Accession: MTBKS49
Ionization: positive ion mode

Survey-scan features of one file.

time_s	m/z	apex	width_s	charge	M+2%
874	256.259	5.5e2	13	-	-
875	617.414	2.4e2	11	1	-
875	600.413	1.8e2	10	-	-
876	431.251	2.9e2	76	-	-
876	505.181	1.8e2	28	1	47
877	601.418	1.3e2	10	-	-
877	615.402	1.3e2	19	-	-
879	599.406	1.6e2	11	-	-
879	616.406	1.3e2	15	-	-
880	263.079	6.4e2	10	-	-
880	264.193	2.0e2	9	-	-
880	263.185	1.2e2	9	-	-
881	277.239	4.2e2	11	-	-
882	263.624	5.8e2	7	-	-
882	264.408	3.1e2	9	-	-
882	310.237	1.8e2	12	-	-
882	292.227	2.6e2	11	-	-
883	263.247	2.1e3	11	-	-
883	262.629	1.5e3	7	-	-
883	262.717	1.4e3	8	-	-
883	262.948	7.4e2	10	-	-
883	221.172	5.6e2	11	-	-
883	263.734	8.6e2	6	1	-
883	264.260	5.3e2	11	-	-
883	261.241	5.2e2	11	-	-
883	264.076	5.2e2	9	-	-
883	222.182	2.6e2	7	1	-
883	278.246	2.1e2	11	-	-
884	220.162	1.1e3	11	-	-
884	263.412	4.9e2	9	-	-
884	222.181	2.7e2	10	1	-
884	262.841	2.1e2	10	-	-
884	264.537	1.5e2	9	-	-
884	264.863	1.2e2	8	-	-
888	265.250	1.3e2	16	-	-
889	283.277	7.8e2	19	-	-
889	471.243	2.4e2	24	-	-
889	338.272	1.4e2	4	-	-
889	270.278	1.2e2	4	1	-
890	284.284	1.3e2	12	-	-
892	282.266	2.0e3	17	-	-
896	609.265	1.9e2	8	1	-
897	263.237	1.6e2	7	1	-
898	748.474	1.6e2	10	-	-
900	1241.528	1.9e3	8	1	35
900	676.187	1.3e2	7	-	-
901	703.257	2.1e2	8	1	-
901	689.275	1.4e2	8	-	-
901	652.251	1.4e2	8	-	-
901	621.235	1.3e4	7	-	-
901	622.266	9.5e3	9	1	8
901	669.253	5.4e2	8	1	-
901	622.857	5.2e2	7	-	-
901	621.860	4.8e2	7	-	-
901	671.268	3.5e2	9	1	20
901	621.994	3.1e2	5	-	-
901	687.263	3.0e2	9	1	-
901	655.273	2.9e2	9	-	-
901	635.249	1.9e2	9	-	-
901	624.775	1.9e2	4	2	-
901	625.066	1.7e2	7	-	-
901	685.247	1.5e2	9	-	-
901	1257.529	1.3e2	6	-	-
902	620.255	3.2e3	11	-	-
902	653.258	6.4e2	9	1	-
902	637.263	4.7e2	9	1	-
902	655.269	3.0e2	9	-	-
902	623.046	2.9e2	8	2	-
902	659.226	2.7e2	10	-	-
902	677.189	2.6e2	10	1	50
902	636.255	2.2e2	9	-	-
902	1244.541	2.1e2	8	-	-
902	651.243	1.4e2	9	-	-
902	643.250	8.2e2	10	1	-
902	623.849	2.2e2	5	-	-
902	1263.515	2.1e2	8	1	39
903	656.273	1.2e2	9	-	-
903	639.270	1.2e2	10	1	28
904	1240.523	2.4e2	8	-	-
905	660.229	1.2e2	8	-	-
907	313.269	2.8e2	10	1	-
908	472.248	1.2e2	10	-	-
909	636.419	1.4e2	9	-	-
911	623.278	2.8e2	7	1	-
911	115.964	1.2e2	40	-	-
913	111.017	3.8e2	24	-	-
913	589.241	3.3e2	8	1	-
913	669.287	2.4e2	7	1	-
913	589.479	1.2e2	9	1	18
914	768.556	1.6e2	17	-	-
914	112.015	1.5e2	24	-	-
914	773.512	2.6e2	28	-	-
917	276.265	1.8e2	9	-	-
917	593.267	3.7e3	7	1	11
917	592.263	1.0e3	8	-	-
917	487.218	1.4e2	38	-	-
917	589.474	1.3e2	9	1	-
919	774.515	1.4e2	16	-	-
920	786.487	3.0e2	8	1	19
921	471.243	4.5e2	39	-	-
923	815.491	1.5e2	7	1	-
924	815.483	1.4e2	6	-	-
924	785.476	1.3e2	11	-	-
925	338.274	1.3e2	15	-	-
925	472.247	1.2e2	22	-	-
928	271.270	3.1e2	7	1	-
934	317.206	1.5e2	7	1	-
934	383.251	1.3e2	7	-	-
934	633.414	1.5e2	6	1	-
934	599.407	1.2e2	8	-	-
934	181.121	1.2e2	7	-	-
935	617.418	3.0e2	7	1	23
935	633.406	1.5e2	7	1	-
935	768.538	1.3e2	5	-	-
935	600.413	1.5e2	7	1	-
936	782.565	2.6e2	26	1	-
936	773.493	1.9e2	10	-	-
938	815.504	2.6e2	12	-	-
938	794.573	5.3e2	13	1	-
939	799.528	8.7e2	12	1	-
939	615.492	5.4e2	13	1	-
939	383.327	1.7e2	12	-	-
939	816.505	1.3e2	10	1	-
940	816.511	1.3e2	7	1	21
941	801.535	1.5e2	12	-	-
941	431.260	1.4e2	4	-	-
941	731.433	1.1e2	11	-	-
941	669.287	2.8e2	6	1	-
941	668.280	1.3e2	6	-	-
943	431.252	1.1e2	13	-	-
945	637.263	2.0e2	5	1	22
946	293.242	7.1e2	6	1	5
951	738.545	2.0e2	10	-	-
953	716.562	3.4e2	10	1	-
953	554.510	1.6e2	11	-	-
955	285.294	3.5e2	7	1	-
956	284.287	1.3e3	7	-	-
957	617.418	2.4e2	5	1	-
957	633.411	1.1e2	5	1	-
958	599.408	1.2e2	6	-	-
958	383.253	1.1e2	5	1	-
958	181.120	1.7e2	5	-	-
958	317.207	1.5e2	5	1	-
958	600.414	1.3e2	5	-	-
959	623.281	3.8e2	6	1	11
959	622.275	1.8e2	8	-	-
959	660.425	1.4e2	5	1	34
959	756.548	1.3e2	25	-	-
959	932.627	3.7e2	12	1	23
960	310.300	1.8e3	5	-	-
960	937.582	6.0e2	12	1	-
960	311.309	5.4e2	7	1	-
960	591.494	3.1e2	12	1	12
960	953.558	1.7e2	12	1	33
969	336.322	1.7e2	6	-	-
971	600.413	1.2e2	6	-	-
972	601.422	2.0e2	4	1	-
972	585.423	1.3e2	5	1	-
972	583.417	1.3e2	3	-	-
972	584.417	1.2e2	4	-	-
972	567.413	1.2e2	4	-	-
972	409.379	1.1e2	15	-	-
973	413.372	1.2e2	10	1	-
974	433.325	1.7e2	5	1	-
975	367.331	4.7e2	8	1	6
975	716.565	2.7e2	4	1	13
975	554.511	1.5e2	4	1	-
975	738.547	1.3e2	5	1	-
976	629.274	4.3e2	6	1	-
977	608.538	2.2e2	5	-	-
977	595.252	1.3e2	5	1	-
978	671.272	4.2e2	7	1	-
978	1235.552	1.9e2	4	1	40
978	1212.561	1.6e2	5	-	-
978	1230.569	1.3e2	6	1	-
978	607.861	9.5e3	5	-	-
978	609.288	9.1e3	6	-	-
978	608.849	9.1e3	3	-	-
978	610.055	7.4e3	4	2	-
978	609.551	5.5e3	4	-	-
978	1213.566	4.6e3	5	1	34
978	611.254	2.0e3	3	1	-
978	609.862	2.0e3	4	-	-
978	655.274	1.8e3	6	1	27
978	610.754	1.5e3	4	-	-
978	673.284	6.5e2	6	1	18
978	611.748	6.1e2	4	2	-
978	637.268	3.0e2	7	-	-
978	645.250	2.6e2	6	-	-
978	612.047	2.5e2	4	2	-
978	701.280	2.4e2	6	1	42
978	694.283	2.2e2	6	-	-
978	695.281	1.6e2	6	-	-
978	683.273	1.5e2	8	1	-
978	696.290	1.3e2	5	1	-
978	1245.562	1.2e2	5	1	51
979	607.230	1.3e4	3	-	-
979	606.275	4.7e3	7	-	-
979	639.278	2.5e3	6	1	20
979	623.286	1.1e3	6	1	15
979	622.279	6.6e2	6	-	-
979	621.273	5.1e2	7	-	-
979	605.272	4.2e2	6	-	-
979	667.278	2.7e2	6	1	35
979	705.272	1.9e2	7	1	-
979	612.746	1.7e2	3	1	-
979	646.275	1.7e2	4	-	-
979	1257.560	1.4e2	6	-	-
979	608.001	8.3e3	6	-	-
979	651.279	1.7e3	6	1	17
979	638.274	4.6e2	6	-	-
979	689.280	4.3e2	6	1	-
979	705.279	2.1e2	7	1	41
979	1229.559	1.9e2	5	-	-
979	687.268	1.5e2	7	-	-
979	678.289	1.4e2	6	1	-
979	712.296	1.3e2	4	1	48
980	608.266	1.2e4	5	-	-
980	685.281	1.5e2	6	1	-
980	654.269	1.5e2	3	-	-
982	585.446	1.2e3	5	1	10
982	926.580	7.7e2	5	1	21
982	931.535	5.0e2	6	1	20
983	716.563	3.1e2	8	1	-
983	947.505	1.6e2	6	1	29
983	900.527	1.5e2	5	1	-
983	335.257	1.1e2	4	-	-
983	554.512	1.8e2	8	1	-
983	541.386	1.2e2	4	-	-
995	345.241	3.6e2	7	-	-
998	101.067	5.9e2	79	-	-
999	377.215	1.6e2	6	1	-
999	750.509	1.2e2	3	-	-
1000	391.276	1.8e3	5	1	6
1000	149.022	3.2e2	4	-	-
1000	279.154	1.9e2	4	1	-
1001	372.311	1.9e2	6	1	-
1002	371.309	7.7e2	4	1	5
1013	738.507	1.4e2	3	1	-
1016	658.413	1.3e2	3	-	-
1016	738.475	2.2e2	2	-	-
1017	764.525	2.1e3	8	1	16
1017	785.457	3.0e2	8	1	23
1017	770.488	2.6e2	8	-	-
1017	461.320	1.2e2	8	-	-
1018	855.399	4.1e2	6	1	13
1018	790.541	3.7e2	5	1	-
1018	729.488	1.1e2	7	1	-
1018	585.441	5.4e3	6	1	13
1018	335.253	5.8e2	5	1	-
1018	307.222	5.5e2	5	1	-
1018	567.435	5.5e2	5	1	11
1018	792.558	4.6e2	5	1	14
1019	853.398	3.6e2	7	1	-
1019	856.398	1.8e2	4	-	-
1019	778.539	1.1e2	6	1	-
1019	831.568	1.1e2	4	1	-
1019	788.522	1.3e2	6	-	-
1021	338.331	2.1e3	4	-	-
1021	339.339	7.5e2	5	1	-
1021	769.483	4.9e2	8	-	-
1021	501.353	1.6e2	8	-	-
1021	698.444	1.6e2	4	1	17
1021	541.383	1.4e2	8	1	-
1022	738.473	2.6e2	4	1	17
1022	952.595	1.3e2	6	1	-
1022	658.413	1.3e2	4	1	-
1026	106.906	1.1e2	47	-	-
1027	517.293	1.6e2	10	1	78
1029	613.478	1.1e3	13	1	11
1029	954.611	7.8e2	16	1	20
1029	975.540	1.3e2	15	1	-
1030	959.568	1.9e2	15	1	22
1034	147.930	3.5e2	48	-	-
1034	149.930	3.3e2	48	-	-
1035	928.564	1.3e2	24	-	-
1042	763.514	1.4e2	5	-	-
1043	663.450	1.8e2	6	1	-
1043	764.532	1.6e2	8	1	-
1046	766.540	7.0e2	4	1	14
1046	587.462	6.9e2	3	1	-
1047	771.497	1.2e2	3	-	-
1049	792.557	1.5e3	5	1	16
1049	797.513	3.0e2	5	1	19
1049	881.431	2.7e2	4	1	107
1049	820.590	2.2e2	4	1	-
1050	613.475	3.2e3	4	1	12
1050	335.253	6.0e2	4	1	-
1050	595.468	2.4e2	4	1	-
1050	813.486	2.3e2	5	1	-
1050	529.386	1.6e2	7	1	-
1050	814.488	1.2e2	3	-	-
1050	569.412	1.5e2	5	-	-
1050	489.353	1.3e2	5	-	-
1051	766.509	2.2e2	4	1	-
1051	726.475	1.2e2	4	1	-
1055	102.126	4.4e2	5	1	-
1056	144.981	1.6e2	4	-	-
1063	429.367	3.4e2	5	1	-
1068	959.556	5.9e3	3	1	-
1068	754.538	1.6e3	2	1	22
1068	770.514	5.3e2	2	-	-
1068	954.608	3.6e2	5	-	-
1069	975.536	1.6e3	3	-	-
1069	732.555	8.7e2	2	1	-
1069	977.542	7.1e2	2	-	-
1069	140.990	6.3e2	3	-	-
1069	111.017	6.1e2	7	-	-
1069	780.547	5.6e2	3	1	-
1069	613.477	5.4e2	4	1	-
1069	570.503	3.8e2	3	-	-
1069	1043.491	1.7e2	2	-	-
1069	783.560	1.2e2	2	-	-
1069	739.567	1.1e2	2	-	-
1069	184.979	1.1e3	3	-	-
1069	497.242	1.0e3	3	2	-
1069	250.858	7.5e2	2	-	-
1069	145.953	7.2e2	4	-	-
1069	498.243	6.9e2	3	2	-
1069	293.879	6.6e2	2	-	-
1069	252.854	6.3e2	2	-	-
1069	101.964	6.0e2	3	-	-
1069	186.979	5.8e2	4	1	19
1069	1039.505	5.4e2	2	-	-
1069	659.355	4.9e2	3	-	-
1069	142.990	3.8e2	3	-	-
1069	394.732	3.1e2	2	-	-
1069	114.957	2.9e2	4	-	-
1069	101.507	2.7e2	4	-	-
1069	133.976	2.7e2	3	-	-
1069	335.147	2.0e2	3	-	-
1069	116.956	1.9e2	3	-	-
1069	274.898	1.9e2	3	-	-
1069	548.206	1.9e2	2	-	-
1069	395.732	1.5e2	3	-	-
1069	135.972	1.4e2	4	-	-
1070	100.505	1.1e3	6	-	-
1070	115.958	8.0e2	2	-	-
1070	139.986	6.4e2	4	-	-
1070	138.976	5.5e2	4	-	-
1070	117.959	5.2e2	4	1	21
1070	144.976	2.8e2	3	-	-
1070	101.010	2.2e2	5	-	-
1070	295.881	2.1e2	3	-	-
1070	103.960	2.0e2	5	-	-
1070	267.891	1.6e2	5	-	-
1070	289.882	1.1e2	2	-	-
1070	248.860	1.1e2	4	-	-
1071	182.962	4.5e2	6	1	-
1071	182.959	4.7e2	5	1	-
1071	154.966	4.3e2	10	-	-
1071	125.965	2.9e2	8	-	-
1071	137.964	2.6e2	9	-	-
1071	100.012	2.1e2	8	-	-
1071	178.990	2.0e2	7	-	-
1071	223.987	1.7e2	6	-	-
1071	496.243	1.2e2	5	-	-
1072	126.969	1.1e2	8	-	-
1072	108.963	1.5e2	9	-	-
1073	131.930	3.7e2	4	-	-
1073	133.930	3.6e2	3	-	-
1073	135.928	1.4e2	3	-	-
1073	176.953	1.4e2	3	-	-
1074	144.983	1.1e2	6	-	-
1077	111.969	1.7e2	17	-	-
1078	130.967	2.2e2	21	-	-
1078	142.961	2.1e2	41	-	-
1079	112.957	1.2e2	11	-	-
1080	113.958	9.3e2	30	-	-
1080	139.963	1.7e2	29	-	-
1080	112.959	1.3e2	10	-	-
1081	258.876	2.4e2	8	-	-
1082	182.979	2.9e2	16	-	-
1083	246.858	4.8e2	17	-	-
1083	259.856	2.1e2	11	-	-
1084	287.884	3.5e2	19	-	-
1084	258.873	2.3e2	10	-	-
1084	256.854	1.4e2	6	-	-
1084	158.959	4.6e2	42	-	-
1085	253.851	1.1e2	26	-	-
1085	257.851	1.5e2	28	-	-
1085	159.967	1.3e2	52	-	-
1086	300.870	1.2e2	19	-	-
1086	261.860	1.1e2	6	-	-
1090	186.957	2.5e2	18	-	-
1091	182.976	2.1e2	7	-	-
1094	154.966	1.2e2	65	-	-
1097	380.836	1.3e2	41	-	-
1099	382.837	1.4e2	44	-	-
1101	182.976	2.1e2	4	-	-
1101	384.835	1.1e2	37	-	-
1105	139.963	1.2e2	26	-	-
1106	182.970	2.1e2	48	-	-
1109	383.837	1.3e2	45	-	-
1119	186.964	2.5e2	35	-	-
1143	186.966	2.2e2	14	-	-
1155	182.963	1.3e2	11	-	-
